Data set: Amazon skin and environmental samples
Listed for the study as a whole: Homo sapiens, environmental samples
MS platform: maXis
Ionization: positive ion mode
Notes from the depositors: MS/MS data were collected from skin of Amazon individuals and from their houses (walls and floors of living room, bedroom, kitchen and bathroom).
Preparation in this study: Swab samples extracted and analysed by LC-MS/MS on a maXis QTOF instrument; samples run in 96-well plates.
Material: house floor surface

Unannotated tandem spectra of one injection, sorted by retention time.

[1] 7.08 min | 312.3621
| Product m/z | Relative |
| :-: | :-: |
| 312.362 | 100 |
| 137.133 | 7 |
| 247.241 | 7 |
| 144.073 | 6 |
| 131.081 | 5 |
| 245.149 | 5 |
| 99.039 | 5 |
| 183.141 | 5 |
| 293.252 | 5 |
| 239.239 | 4 |
| 254.151 | 4 |
| 233.196 | 4 |
| 232.134 | 4 |
| 288.178 | 4 |

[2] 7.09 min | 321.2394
| Product m/z | Relative |
| :-: | :-: |
| 321.236 | 100 |
| 263.241 | 25 |
| 135.120 | 23 |
| 279.153 | 22 |
| 306.217 | 22 |
| 277.251 | 21 |
| 177.132 | 21 |
| 111.073 | 20 |
| 308.141 | 20 |
| 299.695 | 20 |
| 175.046 | 19 |
| 139.082 | 19 |
| 275.153 | 19 |
| 121.069 | 18 |

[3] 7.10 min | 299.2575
| Product m/z | Relative |
| :-: | :-: |
| 239.236 | 100 |
| 264.245 | 88 |
| 299.254 | 76 |
| 139.110 | 70 |
| 165.131 | 66 |
| 111.115 | 64 |
| 281.242 | 61 |
| 133.102 | 60 |
| 263.238 | 57 |
| 137.094 | 57 |
| 123.121 | 56 |
| 279.242 | 50 |
| 283.257 | 50 |
| 109.101 | 49 |

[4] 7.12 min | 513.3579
| Product m/z | Relative |
| :-: | :-: |
| 511.333 | 100 |
| 453.334 | 88 |
| 189.161 | 79 |
| 157.103 | 76 |
| 161.136 | 69 |
| 95.082 | 61 |
| 201.164 | 59 |
| 185.135 | 56 |
| 143.104 | 56 |
| 435.328 | 54 |
| 123.117 | 52 |
| 313.203 | 52 |
| 191.181 | 51 |
| 495.390 | 50 |

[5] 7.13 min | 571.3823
| Product m/z | Relative |
| :-: | :-: |
| 571.384 | 100 |
| 569.346 | 23 |
| 395.362 | 23 |
| 413.370 | 20 |
| 133.081 | 19 |
| 568.443 | 17 |
| 553.440 | 13 |
| 161.134 | 13 |
| 569.866 | 12 |
| 569.392 | 12 |
| 279.152 | 11 |
| 368.352 | 11 |
| 227.129 | 11 |
| 568.363 | 10 |

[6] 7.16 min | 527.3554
| Product m/z | Relative |
| :-: | :-: |
| 527.357 | 100 |
| 525.351 | 18 |
| 525.846 | 14 |
| 511.356 | 12 |
| 163.117 | 7 |
| 509.392 | 7 |
| 469.326 | 7 |
| 205.121 | 6 |
| 95.046 | 6 |
| 117.090 | 6 |
| 187.122 | 6 |
| 89.059 | 6 |
| 189.167 | 6 |
| 524.342 | 6 |

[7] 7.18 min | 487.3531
| Product m/z | Relative |
| :-: | :-: |
| 487.356 | 100 |
| 485.320 | 18 |
| 217.163 | 16 |
| 443.357 | 15 |
| 469.329 | 13 |
| 441.344 | 13 |
| 485.368 | 11 |
| 133.087 | 10 |
| 223.173 | 10 |
| 447.275 | 10 |
| 136.081 | 9 |
| 163.145 | 9 |
| 423.323 | 9 |
| 468.358 | 9 |

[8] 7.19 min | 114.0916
| Product m/z | Relative |
| :-: | :-: |
| 114.091 | 100 |
| 96.082 | 7 |

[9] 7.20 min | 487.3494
| Product m/z | Relative |
| :-: | :-: |
| 485.334 | 100 |
| 469.330 | 78 |
| 443.348 | 53 |
| 440.332 | 51 |
| 423.331 | 47 |
| 223.164 | 46 |
| 190.116 | 44 |
| 99.041 | 44 |
| 484.335 | 43 |
| 251.151 | 40 |
| 272.712 | 39 |
| 135.083 | 37 |
| 381.316 | 37 |
| 146.111 | 37 |

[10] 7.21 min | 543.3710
| Product m/z | Relative |
| :-: | :-: |
| 465.337 | 100 |
| 95.083 | 88 |
| 199.149 | 71 |
| 201.170 | 71 |
| 484.352 | 69 |
| 287.204 | 58 |
| 483.345 | 56 |
| 183.117 | 53 |
| 109.102 | 50 |
| 133.084 | 50 |
| 175.145 | 50 |
| 509.366 | 50 |
| 101.063 | 49 |
| 453.335 | 49 |

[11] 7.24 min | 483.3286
| Product m/z | Relative |
| :-: | :-: |
| 483.329 | 100 |
| 469.323 | 18 |
| 481.380 | 12 |
| 423.331 | 11 |
| 481.324 | 11 |
| 467.321 | 10 |
| 161.133 | 9 |
| 447.329 | 9 |
| 467.367 | 9 |
| 87.050 | 7 |
| 112.090 | 7 |
| 247.183 | 7 |
| 427.327 | 7 |
| 355.310 | 7 |

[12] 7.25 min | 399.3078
| Product m/z | Relative |
| :-: | :-: |
| 399.310 | 100 |
| 381.309 | 13 |
| 383.343 | 12 |
| 397.327 | 11 |
| 95.084 | 10 |
| 382.320 | 8 |
| 199.073 | 8 |
| 331.221 | 8 |
| 259.212 | 7 |
| 361.244 | 7 |
| 351.283 | 7 |
| 155.088 | 7 |
| 158.071 | 7 |
| 338.204 | 7 |

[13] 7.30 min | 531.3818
| Product m/z | Relative |
| :-: | :-: |
| 531.381 | 100 |
| 529.363 | 12 |
| 133.103 | 11 |
| 115.074 | 10 |
| 235.137 | 8 |
| 470.350 | 8 |
| 511.405 | 8 |
| 233.112 | 7 |
| 333.239 | 7 |
| 233.175 | 7 |
| 281.225 | 7 |
| 319.214 | 7 |
| 150.140 | 7 |
| 239.012 | 7 |

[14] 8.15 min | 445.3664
| Product m/z | Relative |
| :-: | :-: |
| 445.364 | 100 |
| 443.336 | 35 |
| 409.347 | 31 |
| 427.357 | 25 |
| 191.102 | 24 |
| 425.353 | 21 |
| 119.086 | 20 |
| 213.163 | 20 |
| 429.326 | 19 |
| 428.140 | 19 |
| 357.292 | 19 |
| 429.353 | 17 |
| 187.107 | 16 |
| 381.354 | 16 |

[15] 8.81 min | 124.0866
| Product m/z | Relative |
| :-: | :-: |
| 124.087 | 100 |
| 95.085 | 3 |

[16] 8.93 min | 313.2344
| Product m/z | Relative |
| :-: | :-: |
| 313.235 | 100 |
| 309.377 | 6 |
| 179.072 | 6 |
| 127.106 | 6 |
| 183.210 | 4 |
| 121.021 | 4 |
| 165.094 | 4 |
| 295.190 | 4 |
| 266.997 | 4 |
| 125.092 | 4 |
| 206.119 | 4 |
| 289.290 | 4 |
| 294.193 | 4 |
| 311.223 | 4 |

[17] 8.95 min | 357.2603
| Product m/z | Relative |
| :-: | :-: |
| 357.261 | 100 |
| 355.276 | 34 |
| 271.112 | 7 |
| 157.085 | 6 |
| 353.159 | 6 |
| 127.144 | 6 |
| 149.072 | 5 |
| 240.104 | 5 |
| 338.343 | 5 |
| 300.243 | 5 |
| 355.370 | 5 |
| 107.070 | 5 |
| 214.141 | 4 |
| 186.110 | 4 |

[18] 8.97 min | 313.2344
| Product m/z | Relative |
| :-: | :-: |
| 313.235 | 100 |
| 196.052 | 5 |
| 213.133 | 5 |
| 311.181 | 5 |
| 272.174 | 4 |
| 192.106 | 4 |
| 311.266 | 4 |
| 135.116 | 4 |
| 181.076 | 4 |
| 166.122 | 4 |
| 290.844 | 4 |
| 239.230 | 3 |
| 205.081 | 3 |
| 208.027 | 3 |

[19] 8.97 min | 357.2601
| Product m/z | Relative |
| :-: | :-: |
| 357.262 | 100 |
| 355.282 | 33 |
| 107.069 | 8 |
| 197.084 | 7 |
| 89.061 | 7 |
| 247.167 | 6 |
| 155.173 | 6 |
| 355.385 | 6 |
| 163.074 | 6 |
| 273.070 | 5 |
| 334.129 | 5 |
| 261.169 | 5 |
| 109.077 | 5 |
| 286.228 | 5 |

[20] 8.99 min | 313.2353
| Product m/z | Relative |
| :-: | :-: |
| 313.235 | 100 |
| 279.194 | 4 |
| 307.716 | 3 |
| 111.080 | 3 |
| 295.228 | 3 |
| 254.091 | 3 |
| 250.073 | 3 |
| 209.052 | 3 |
| 302.192 | 3 |
| 219.148 | 3 |
| 223.065 | 3 |
| 230.122 | 3 |
| 271.148 | 3 |
| 211.115 | 3 |

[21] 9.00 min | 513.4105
| Product m/z | Relative |
| :-: | :-: |
| 513.413 | 100 |
| 511.396 | 22 |
| 267.160 | 7 |
| 510.851 | 7 |
| 285.200 | 6 |
| 255.159 | 6 |
| 471.329 | 6 |
| 403.183 | 6 |
| 470.370 | 5 |
| 204.157 | 5 |
| 283.158 | 5 |
| 321.175 | 5 |
| 511.336 | 5 |
| 251.194 | 5 |

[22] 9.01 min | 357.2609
| Product m/z | Relative |
| :-: | :-: |
| 357.260 | 100 |
| 355.278 | 27 |
| 341.011 | 7 |
| 355.211 | 6 |
| 112.058 | 5 |
| 333.962 | 5 |
| 270.050 | 4 |
| 323.188 | 4 |
| 258.241 | 4 |
| 166.089 | 4 |
| 339.342 | 4 |
| 259.104 | 3 |
| 341.147 | 3 |
| 354.992 | 3 |

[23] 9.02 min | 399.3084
| Product m/z | Relative |
| :-: | :-: |
| 399.309 | 100 |
| 397.341 | 8 |
| 254.202 | 7 |
| 397.303 | 7 |
| 147.118 | 6 |
| 172.093 | 6 |
| 205.041 | 5 |
| 109.063 | 5 |
| 199.070 | 5 |
| 370.849 | 5 |
| 380.309 | 5 |
| 397.382 | 5 |
| 129.054 | 5 |
| 206.190 | 5 |

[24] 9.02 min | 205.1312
| Product m/z | Relative |
| :-: | :-: |
| 205.135 | 100 |
| 133.072 | 39 |
| 163.097 | 35 |
| 162.996 | 33 |
| 171.118 | 32 |
| 160.092 | 31 |
| 158.079 | 28 |
| 187.096 | 27 |
| 110.089 | 26 |
| 144.101 | 25 |
| 178.121 | 24 |
| 189.103 | 24 |
| 130.085 | 23 |
| 185.964 | 22 |

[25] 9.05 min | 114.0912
| Product m/z | Relative |
| :-: | :-: |
| 114.091 | 100 |
| 96.076 | 9 |

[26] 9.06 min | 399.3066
| Product m/z | Relative |
| :-: | :-: |
| 399.307 | 100 |
| 199.069 | 6 |
| 147.118 | 6 |
| 397.380 | 5 |
| 360.184 | 4 |
| 166.097 | 4 |
| 210.039 | 4 |
| 397.293 | 4 |
| 138.132 | 4 |
| 85.099 | 4 |
| 123.117 | 4 |
| 201.154 | 4 |
| 203.187 | 4 |
| 335.162 | 4 |

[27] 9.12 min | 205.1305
| Product m/z | Relative |
| :-: | :-: |
| 205.130 | 100 |
| 178.120 | 19 |
| 165.109 | 15 |
| 159.080 | 13 |
| 105.072 | 13 |
| 163.097 | 13 |
| 119.983 | 12 |
| 163.967 | 12 |
| 118.970 | 12 |
| 196.122 | 12 |
| 188.115 | 11 |
| 87.045 | 11 |
| 144.097 | 10 |
| 130.084 | 9 |

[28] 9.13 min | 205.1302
| Product m/z | Relative |
| :-: | :-: |
| 205.131 | 100 |
| 130.087 | 60 |
| 188.109 | 32 |
| 148.081 | 25 |
| 164.091 | 24 |
| 158.074 | 21 |
| 177.106 | 21 |
| 178.126 | 19 |
| 186.105 | 19 |
| 196.133 | 19 |
| 169.087 | 17 |
| 115.009 | 16 |
| 159.090 | 16 |
| 122.071 | 16 |

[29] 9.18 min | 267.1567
| Product m/z | Relative |
| :-: | :-: |
| 267.159 | 100 |
| 186.112 | 75 |
| 172.096 | 30 |
| 135.065 | 10 |
| 129.055 | 10 |
| 143.083 | 9 |
| 85.062 | 9 |
| 211.113 | 9 |
| 194.081 | 8 |
| 209.150 | 8 |
| 126.091 | 8 |
| 207.148 | 8 |
| 111.078 | 7 |
| 251.178 | 7 |

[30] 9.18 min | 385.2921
| Product m/z | Relative |
| :-: | :-: |
| 385.292 | 100 |
| 383.293 | 16 |
| 135.114 | 11 |
| 114.141 | 11 |
| 345.221 | 9 |
| 121.100 | 9 |
| 323.176 | 9 |
| 182.081 | 9 |
| 83.083 | 9 |
| 172.097 | 8 |
| 318.126 | 8 |
| 105.068 | 8 |
| 131.086 | 8 |
| 175.128 | 8 |

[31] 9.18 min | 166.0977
| Product m/z | Relative |
| :-: | :-: |
| 166.096 | 100 |
| 124.089 | 29 |
| 138.104 | 15 |
| 87.050 | 15 |
| 108.040 | 13 |
| 107.060 | 9 |
| 114.090 | 5 |
| 153.087 | 5 |
| 126.073 | 4 |

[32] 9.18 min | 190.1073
| Product m/z | Relative |
| :-: | :-: |
| 190.105 | 100 |
| 130.087 | 44 |
| 87.044 | 25 |
| 163.113 | 25 |
| 160.057 | 22 |
| 88.038 | 19 |
| 161.103 | 19 |
| 146.092 | 16 |
| 172.092 | 16 |
| 133.101 | 14 |
| 108.056 | 13 |

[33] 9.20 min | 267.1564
| Product m/z | Relative |
| :-: | :-: |
| 267.156 | 100 |
| 186.113 | 34 |
| 172.094 | 23 |
| 101.060 | 22 |
| 87.043 | 16 |
| 249.146 | 13 |
| 187.117 | 10 |
| 126.088 | 10 |
| 187.140 | 8 |
| 223.119 | 8 |
| 198.118 | 8 |
| 194.082 | 8 |
| 211.116 | 8 |
| 193.077 | 8 |

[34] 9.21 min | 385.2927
| Product m/z | Relative |
| :-: | :-: |
| 385.289 | 100 |
| 187.094 | 12 |
| 383.287 | 11 |
| 145.099 | 10 |
| 125.128 | 9 |
| 217.123 | 9 |
| 133.106 | 8 |
| 173.126 | 8 |
| 367.298 | 8 |
| 345.210 | 8 |
| 331.189 | 7 |
| 105.038 | 7 |
| 197.078 | 7 |
| 164.145 | 7 |

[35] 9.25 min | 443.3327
| Product m/z | Relative |
| :-: | :-: |
| 443.335 | 100 |
| 441.306 | 12 |
| 399.251 | 10 |
| 207.068 | 8 |
| 161.098 | 8 |
| 128.117 | 8 |
| 426.311 | 7 |
| 441.175 | 7 |
| 212.104 | 7 |
| 187.083 | 7 |
| 244.163 | 7 |
| 179.064 | 7 |
| 347.188 | 7 |
| 423.324 | 7 |

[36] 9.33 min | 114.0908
| Product m/z | Relative |
| :-: | :-: |
| 114.092 | 100 |
| 113.109 | 12 |
| 114.126 | 10 |

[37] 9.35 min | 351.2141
| Product m/z | Relative |
| :-: | :-: |
| 351.215 | 100 |
| 349.203 | 41 |
| 335.274 | 26 |
| 151.098 | 16 |
| 336.277 | 16 |
| 333.304 | 13 |
| 167.116 | 11 |
| 177.117 | 11 |
| 182.148 | 11 |
| 169.121 | 11 |
| 291.255 | 10 |
| 322.152 | 10 |
| 227.200 | 10 |
| 345.309 | 9 |

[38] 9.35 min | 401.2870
| Product m/z | Relative |
| :-: | :-: |
| 399.310 | 100 |
| 401.288 | 52 |
| 299.153 | 8 |
| 227.134 | 6 |
| 359.264 | 5 |
| 141.059 | 4 |
| 270.229 | 4 |
| 331.171 | 4 |
| 101.096 | 4 |
| 240.074 | 4 |
| 282.861 | 4 |
| 399.213 | 4 |
| 171.115 | 3 |
| 367.221 | 3 |

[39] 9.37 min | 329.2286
| Product m/z | Relative |
| :-: | :-: |
| 327.245 | 100 |
| 173.097 | 67 |
| 91.976 | 66 |
| 187.101 | 66 |
| 327.204 | 64 |
| 217.122 | 63 |
| 167.105 | 54 |
| 207.136 | 54 |
| 296.698 | 53 |
| 107.089 | 52 |
| 257.165 | 52 |
| 290.156 | 48 |
| 267.169 | 47 |
| 257.117 | 45 |

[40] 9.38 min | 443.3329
| Product m/z | Relative |
| :-: | :-: |
| 443.335 | 100 |
| 441.363 | 12 |
| 189.053 | 9 |
| 441.315 | 9 |
| 181.126 | 8 |
| 103.052 | 7 |
| 109.031 | 7 |
| 107.083 | 7 |
| 177.106 | 7 |
| 409.252 | 7 |
| 360.236 | 7 |
| 382.147 | 7 |
| 110.101 | 7 |
| 425.445 | 7 |

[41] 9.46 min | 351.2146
| Product m/z | Relative |
| :-: | :-: |
| 351.214 | 100 |
| 335.277 | 25 |
| 333.194 | 13 |
| 349.192 | 13 |
| 333.330 | 11 |
| 333.299 | 11 |
| 334.209 | 11 |
| 226.942 | 9 |
| 286.066 | 8 |
| 133.083 | 7 |
| 334.300 | 7 |
| 154.016 | 7 |
| 284.156 | 7 |
| 110.070 | 6 |

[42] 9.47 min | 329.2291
| Product m/z | Relative |
| :-: | :-: |
| 329.228 | 100 |
| 229.109 | 15 |
| 327.178 | 13 |
| 127.075 | 12 |
| 327.231 | 12 |
| 327.142 | 12 |
| 155.111 | 11 |
| 249.147 | 11 |
| 209.115 | 10 |
| 249.112 | 10 |
| 293.178 | 10 |
| 327.242 | 9 |
| 165.117 | 9 |
| 172.105 | 9 |

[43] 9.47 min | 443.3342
| Product m/z | Relative |
| :-: | :-: |
| 443.333 | 100 |
| 441.353 | 13 |
| 231.221 | 11 |
| 133.106 | 10 |
| 149.131 | 10 |
| 134.089 | 9 |
| 305.154 | 8 |
| 203.130 | 8 |
| 188.093 | 8 |
| 356.278 | 7 |
| 441.400 | 7 |
| 331.091 | 7 |
| 143.068 | 7 |
| 299.166 | 7 |

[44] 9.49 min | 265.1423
| Product m/z | Relative |
| :-: | :-: |
| 265.141 | 100 |
| 249.141 | 21 |
| 249.075 | 19 |
| 206.139 | 17 |
| 120.041 | 17 |
| 165.111 | 16 |
| 238.131 | 16 |
| 227.095 | 15 |
| 197.115 | 14 |
| 192.084 | 11 |
| 209.113 | 10 |
| 262.720 | 8 |
| 181.113 | 7 |
| 207.127 | 4 |

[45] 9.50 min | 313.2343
| Product m/z | Relative |
| :-: | :-: |
| 313.235 | 100 |
| 267.172 | 3 |
| 115.054 | 3 |
| 151.096 | 3 |
| 172.128 | 3 |
| 248.178 | 3 |
| 196.022 | 3 |
| 311.255 | 3 |
| 175.088 | 2 |
| 176.087 | 2 |
| 209.046 | 2 |
| 230.131 | 2 |
| 232.141 | 2 |
| 277.096 | 2 |

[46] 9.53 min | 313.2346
| Product m/z | Relative |
| :-: | :-: |
| 313.234 | 100 |
| 91.050 | 6 |
| 189.163 | 4 |
| 135.095 | 3 |
| 189.130 | 3 |
| 311.178 | 3 |
| 311.262 | 3 |
| 272.263 | 3 |
| 247.130 | 3 |
| 278.213 | 3 |
| 139.985 | 3 |
| 309.738 | 3 |
| 311.185 | 3 |
| 231.112 | 3 |

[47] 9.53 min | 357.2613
| Product m/z | Relative |
| :-: | :-: |
| 357.261 | 100 |
| 355.282 | 51 |
| 226.963 | 5 |
| 133.076 | 4 |
| 242.145 | 3 |
| 339.207 | 3 |
| 211.147 | 3 |
| 297.161 | 3 |
| 247.170 | 3 |
| 289.135 | 3 |
| 291.163 | 3 |
| 352.147 | 3 |
| 310.334 | 3 |
| 316.153 | 3 |

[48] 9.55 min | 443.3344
| Product m/z | Relative |
| :-: | :-: |
| 443.338 | 100 |
| 383.100 | 8 |
| 441.345 | 8 |
| 245.081 | 8 |
| 257.146 | 8 |
| 109.102 | 7 |
| 379.250 | 6 |
| 341.184 | 6 |
| 398.371 | 6 |
| 440.219 | 6 |
| 178.079 | 6 |
| 226.104 | 6 |
| 99.081 | 6 |
| 184.995 | 6 |

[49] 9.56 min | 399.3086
| Product m/z | Relative |
| :-: | :-: |
| 399.310 | 100 |
| 153.056 | 5 |
| 329.242 | 5 |
| 397.353 | 4 |
| 210.089 | 4 |
| 90.974 | 4 |
| 181.106 | 4 |
| 320.211 | 4 |
| 332.113 | 4 |
| 172.099 | 3 |
| 383.333 | 3 |
| 113.109 | 3 |
| 199.065 | 3 |
| 345.125 | 3 |

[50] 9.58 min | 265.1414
| Product m/z | Relative |
| :-: | :-: |
| 265.140 | 100 |
| 249.149 | 31 |
| 207.124 | 21 |
| 168.081 | 20 |
| 189.084 | 19 |
| 206.125 | 19 |
| 191.104 | 19 |
| 221.105 | 19 |
| 90.976 | 17 |
| 263.130 | 17 |
| 208.134 | 16 |
| 225.128 | 16 |
| 247.227 | 16 |
| 220.186 | 14 |

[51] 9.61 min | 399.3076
| Product m/z | Relative |
| :-: | :-: |
| 399.307 | 100 |
| 397.295 | 4 |
| 341.173 | 3 |
| 200.067 | 3 |
| 333.204 | 3 |
| 255.110 | 3 |
| 167.082 | 3 |
| 299.163 | 2 |
| 335.137 | 2 |
| 397.254 | 2 |
| 244.049 | 2 |
| 261.124 | 2 |
| 161.095 | 2 |
| 191.167 | 2 |

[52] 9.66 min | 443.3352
| Product m/z | Relative |
| :-: | :-: |
| 443.335 | 100 |
| 441.332 | 12 |
| 275.887 | 11 |
| 349.259 | 8 |
| 317.127 | 8 |
| 441.360 | 8 |
| 203.110 | 7 |
| 221.155 | 7 |
| 410.324 | 7 |
| 320.139 | 7 |
| 187.080 | 6 |
| 325.132 | 6 |
| 165.053 | 6 |
| 343.144 | 6 |

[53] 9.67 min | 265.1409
| Product m/z | Relative |
| :-: | :-: |
| 265.141 | 100 |
| 165.120 | 21 |
| 249.145 | 20 |
| 199.096 | 20 |
| 207.128 | 20 |
| 206.133 | 19 |
| 185.090 | 19 |
| 209.110 | 19 |
| 165.086 | 18 |
| 201.005 | 17 |
| 187.058 | 17 |
| 134.094 | 16 |
| 191.107 | 14 |
| 263.020 | 13 |

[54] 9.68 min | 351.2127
| Product m/z | Relative |
| :-: | :-: |
| 351.212 | 100 |
| 349.195 | 86 |
| 335.274 | 41 |
| 151.099 | 33 |
| 177.117 | 32 |
| 333.205 | 25 |
| 333.292 | 21 |
| 124.088 | 18 |
| 133.085 | 17 |
| 264.175 | 16 |
| 273.146 | 16 |
| 271.260 | 15 |
| 336.275 | 15 |
| 217.070 | 15 |

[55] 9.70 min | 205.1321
| Product m/z | Relative |
| :-: | :-: |
| 205.132 | 100 |
| 130.089 | 32 |
| 163.097 | 31 |
| 178.120 | 24 |
| 101.060 | 20 |
| 186.111 | 17 |
| 196.125 | 17 |
| 88.077 | 15 |
| 197.142 | 15 |
| 165.074 | 14 |
| 121.061 | 14 |
| 170.019 | 14 |
| 187.096 | 14 |
| 165.114 | 13 |

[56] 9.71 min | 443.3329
| Product m/z | Relative |
| :-: | :-: |
| 443.332 | 100 |
| 441.317 | 25 |
| 399.251 | 17 |
| 207.214 | 16 |
| 374.280 | 15 |
| 425.335 | 15 |
| 254.093 | 14 |
| 135.116 | 14 |
| 441.357 | 13 |
| 237.904 | 13 |
| 195.132 | 12 |
| 279.315 | 12 |
| 386.103 | 12 |
| 319.183 | 12 |

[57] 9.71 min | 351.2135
| Product m/z | Relative |
| :-: | :-: |
| 351.215 | 100 |
| 349.201 | 34 |
| 335.281 | 29 |
| 333.200 | 15 |
| 349.151 | 13 |
| 133.083 | 11 |
| 90.974 | 10 |
| 333.305 | 10 |
| 158.958 | 10 |
| 233.063 | 10 |
| 231.139 | 9 |
| 85.072 | 9 |
| 111.063 | 9 |
| 247.092 | 9 |

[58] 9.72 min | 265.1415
| Product m/z | Relative |
| :-: | :-: |
| 265.141 | 100 |
| 147.082 | 30 |
| 154.095 | 29 |
| 206.076 | 29 |
| 209.125 | 29 |
| 195.095 | 28 |
| 207.099 | 28 |
| 89.058 | 28 |
| 247.227 | 28 |
| 165.117 | 27 |
| 140.088 | 26 |
| 221.110 | 26 |
| 263.162 | 26 |
| 101.074 | 25 |

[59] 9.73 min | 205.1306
| Product m/z | Relative |
| :-: | :-: |
| 205.132 | 100 |
| 178.114 | 43 |
| 101.062 | 31 |
| 147.075 | 29 |
| 87.046 | 28 |
| 165.094 | 26 |
| 163.093 | 25 |
| 144.097 | 24 |
| 162.086 | 24 |
| 178.146 | 24 |
| 177.096 | 22 |
| 130.085 | 21 |
| 162.907 | 18 |
| 177.123 | 18 |

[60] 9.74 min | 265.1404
| Product m/z | Relative |
| :-: | :-: |
| 265.141 | 100 |
| 107.075 | 15 |
| 165.110 | 15 |
| 207.025 | 14 |
| 150.101 | 12 |
| 207.116 | 12 |
| 180.099 | 11 |
| 249.152 | 11 |
| 142.086 | 11 |
| 93.064 | 10 |
| 235.132 | 10 |
| 247.221 | 9 |
| 151.114 | 9 |
| 247.134 | 9 |
